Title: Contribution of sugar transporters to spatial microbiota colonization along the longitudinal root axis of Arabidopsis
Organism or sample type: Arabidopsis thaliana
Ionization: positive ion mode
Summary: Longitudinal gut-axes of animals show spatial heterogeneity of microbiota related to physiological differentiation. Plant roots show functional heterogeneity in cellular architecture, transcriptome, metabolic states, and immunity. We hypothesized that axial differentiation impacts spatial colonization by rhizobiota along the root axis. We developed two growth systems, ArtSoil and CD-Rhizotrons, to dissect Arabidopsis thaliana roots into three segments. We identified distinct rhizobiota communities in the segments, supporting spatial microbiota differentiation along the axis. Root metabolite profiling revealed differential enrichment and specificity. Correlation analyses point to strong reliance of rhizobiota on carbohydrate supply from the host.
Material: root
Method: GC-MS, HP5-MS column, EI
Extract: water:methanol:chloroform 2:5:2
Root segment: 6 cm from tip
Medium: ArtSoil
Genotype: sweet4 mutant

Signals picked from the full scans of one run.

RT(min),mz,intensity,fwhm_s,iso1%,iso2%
20.11,111.1,9.3e3,2,-,-
20.11,95.1,5.5e3,2,-,-
20.11,112.1,4.8e3,2,-,-
20.11,247.1,4.6e3,2,22,-
20.11,172.1,3.5e3,2,-,-
20.11,99.1,3.6e3,3,-,-
20.11,386.2,2.5e3,2,38,-
20.11,185.1,6.2e3,2,19,-
20.14,204.1,1.4e4,4,-,-
20.14,363.2,5.0e3,2,28,15
20.14,273.1,2.5e3,2,-,-
20.15,197.0,2.7e3,2,-,-
20.16,314.1,3.0e3,2,-,-
20.25,119.0,6.7e3,2,-,-
20.26,163.0,2.2e4,2,-,-
20.26,110.1,1.6e4,2,-,-
20.26,95.1,1.5e4,2,-,-
20.26,181.0,1.5e4,2,12,-
20.26,361.2,1.4e4,2,30,-
20.26,176.0,1.4e4,2,-,-
20.26,134.0,1.2e4,2,-,-
20.26,136.0,9.6e3,2,-,-
20.26,118.0,9.2e3,2,-,-
20.26,190.1,8.6e3,2,-,-
20.26,203.1,8.5e3,2,-,-
20.26,318.2,8.4e3,2,-,-
20.26,162.0,7.8e3,2,-,-
20.26,164.0,6.2e3,2,-,-
20.26,277.1,5.8e3,2,-,-
20.26,177.0,5.8e3,2,-,-
20.26,205.1,5.7e3,4,-,-
20.26,232.1,5.6e3,2,-,-
20.26,289.1,3.7e3,2,-,-
20.26,231.1,3.5e3,2,-,-
20.26,215.1,3.5e3,2,-,-
20.26,145.0,3.4e3,2,-,-
20.26,319.2,3.2e3,3,-,-
20.26,389.2,3.2e3,2,-,-
20.26,116.0,3.0e3,3,-,-
20.26,109.1,2.7e3,4,-,-
20.26,128.0,2.6e3,3,-,-
20.26,123.0,2.3e4,2,10,-
20.26,291.2,2.1e4,2,23,23
20.26,165.0,1.9e4,2,-,-
20.26,304.2,1.5e4,2,32,6
20.26,189.0,1.4e4,2,-,-
20.26,192.1,1.3e4,2,-,-
20.26,91.1,1.1e4,2,-,-
20.26,333.2,8.2e3,2,29,18
20.26,178.0,7.1e3,2,-,-
20.26,290.2,6.7e3,2,-,-
20.26,259.1,6.4e3,2,-,-
20.26,92.1,5.3e3,2,-,-
20.26,233.1,4.3e3,2,-,-
20.26,161.0,3.8e3,2,-,-
20.26,175.0,3.7e3,2,-,-
20.26,90.0,3.0e3,2,-,-
20.26,317.1,3.0e3,2,-,-
20.26,102.0,2.8e3,2,-,-
20.26,159.1,2.8e3,2,-,-
20.26,234.1,2.6e3,2,-,-
20.26,391.2,2.4e3,1,38,15
20.26,204.1,1.1e4,5,-,-
20.26,137.0,2.7e3,3,-,-
20.27,206.1,3.5e3,3,-,-
20.33,221.1,6.2e3,2,-,-
20.33,295.1,3.1e3,2,-,-
20.44,356.1,3.4e3,2,35,21
20.46,399.3,4.4e3,2,36,19
20.47,261.1,9.1e3,2,25,-
20.51,242.1,7.3e3,2,-,-
20.51,271.0,2.9e3,2,-,-
20.52,361.2,9.6e3,2,38,-
20.52,314.1,5.0e3,2,-,-
20.53,451.1,3.9e3,2,41,27
20.54,348.2,7.3e3,2,37,23
20.54,259.1,5.6e3,2,27,-
20.54,355.1,5.1e3,2,39,28
20.57,112.1,1.9e4,2,-,-
20.57,70.1,1.9e4,2,-,-
20.57,71.1,1.7e4,2,-,-
20.57,113.1,1.0e4,2,14,-
20.57,83.1,9.5e3,2,-,-
20.57,97.1,6.9e3,2,-,-
20.57,98.1,6.6e3,2,-,-
20.57,203.1,6.1e3,2,-,-
20.57,139.1,5.4e3,2,-,-
20.57,166.1,4.1e3,2,-,-
20.57,125.0,4.1e3,2,-,-
20.57,158.0,4.1e3,2,-,-
20.57,82.0,3.6e3,2,-,-
20.57,121.0,3.4e3,2,-,-
20.57,184.1,3.3e3,2,-,-
20.57,315.1,3.1e3,2,28,-
20.58,271.1,1.7e4,2,21,14
20.58,129.0,1.5e4,2,-,-
20.58,243.1,1.2e4,2,27,-
20.58,319.1,7.9e3,2,-,-
20.58,84.1,7.4e3,2,-,-
20.58,143.1,7.4e3,2,19,-
20.58,157.0,5.6e3,3,-,-
20.58,297.2,4.9e3,2,23,-
20.58,245.1,4.9e3,2,-,-
20.58,155.1,4.4e3,2,-,-
20.58,332.1,4.2e3,2,-,-
20.58,231.1,3.0e3,2,-,-
20.58,230.1,2.9e3,2,-,-
20.58,291.1,2.6e3,2,-,-
20.58,169.0,1.6e4,2,20,12
20.58,103.0,1.6e4,2,-,-
20.58,218.1,1.2e4,2,-,-
20.58,205.1,1.1e4,2,-,-
20.58,331.1,9.9e3,2,-,-
20.58,189.0,5.6e3,2,-,-
20.58,305.1,4.2e3,2,-,-
20.58,116.0,3.3e3,2,-,-
20.58,206.1,3.1e3,3,-,-
20.58,320.1,2.9e3,2,-,-
20.58,229.1,3.9e3,2,-,-
20.58,161.0,2.7e3,2,-,-
20.58,333.1,2.4e3,2,38,-
20.65,161.0,2.6e3,2,-,-
20.66,219.1,5.5e3,2,-,-
20.66,169.1,6.7e3,2,-,-
20.66,271.1,6.5e3,2,-,-
20.66,243.1,5.8e3,2,-,-
20.66,333.1,5.0e3,2,-,-
20.66,245.1,4.5e3,2,-,-
20.66,160.0,3.8e3,2,-,-
20.66,451.2,3.2e3,2,39,30
20.67,494.3,5.4e3,1,37,22
20.67,305.1,3.3e3,3,-,-
20.71,117.0,1.7e4,2,-,-
20.71,361.2,1.7e4,2,32,20
20.71,425.4,1.2e4,2,37,-
20.71,132.0,1.0e4,2,-,-
20.71,160.0,2.9e3,2,-,-
20.72,145.1,9.4e3,3,-,-
20.72,440.4,3.8e3,2,33,-
20.72,201.1,3.3e3,2,-,-
20.73,163.0,2.8e3,4,-,-
20.73,265.0,1.1e4,2,-,-
20.73,413.1,4.2e3,2,-,-
20.73,400.0,3.6e3,2,-,-
20.73,353.1,3.3e3,2,-,-
20.73,251.0,2.7e3,2,-,-
20.73,285.0,2.5e3,2,22,-
20.74,267.0,2.3e4,2,26,21
20.74,415.1,1.9e4,2,38,29
20.74,505.2,1.9e4,2,34,16
20.74,401.0,1.9e4,2,36,29
20.74,327.0,1.6e4,2,33,25
20.74,205.0,1.2e4,3,-,-
20.74,325.0,1.1e4,2,-,-
20.74,279.0,1.0e4,2,-,-
20.74,339.0,8.8e3,2,36,-
20.74,399.0,8.1e3,2,-,-
20.74,461.0,5.8e3,2,45,-
20.74,475.0,5.5e3,2,-,-
20.74,489.1,5.3e3,2,45,-
20.74,206.1,4.8e3,3,-,-
20.74,359.1,4.5e3,2,26,-
20.74,326.0,4.2e3,2,-,-
20.74,280.1,3.9e3,2,-,-
20.74,266.0,3.7e3,2,-,-
20.74,87.0,3.6e3,2,-,-
20.74,535.0,3.3e3,2,55,-
20.74,577.2,3.0e3,2,54,-
20.74,249.0,2.9e3,2,-,-
20.74,385.0,2.8e3,2,41,-
20.74,113.1,7.5e3,2,13,-
20.74,459.0,3.5e3,2,44,-
20.74,476.0,2.8e3,2,-,-
20.76,293.1,3.2e3,3,-,-
20.82,277.1,3.1e3,2,-,-
20.85,361.2,1.0e4,3,39,21
20.85,204.1,1.7e4,2,-,-
20.93,315.1,4.1e3,2,35,30
20.93,169.0,1.0e4,2,17,17
20.93,271.1,6.9e3,1,26,-
20.93,243.1,6.6e3,2,28,-
20.93,197.0,2.4e3,4,-,-
20.93,196.0,7.7e3,1,-,-
20.93,268.0,2.6e3,2,-,-
20.93,229.0,2.4e3,2,-,-
20.99,451.1,2.8e3,2,48,23
21.00,361.2,1.1e4,2,35,19
21.00,312.1,4.8e3,2,-,-
21.00,243.1,3.9e3,2,-,-
21.00,271.0,3.4e3,2,-,-
21.00,225.0,2.6e3,2,26,-
21.01,261.1,3.8e3,2,25,-
21.04,169.0,8.1e3,2,22,-
21.04,197.0,2.9e3,3,-,-
21.04,257.1,2.8e3,2,-,-
21.05,315.1,6.5e3,2,-,-
21.05,352.1,3.5e3,2,-,-
21.05,241.0,2.8e3,2,27,-
21.05,258.1,2.4e3,2,-,-
21.05,316.1,2.4e3,2,-,-
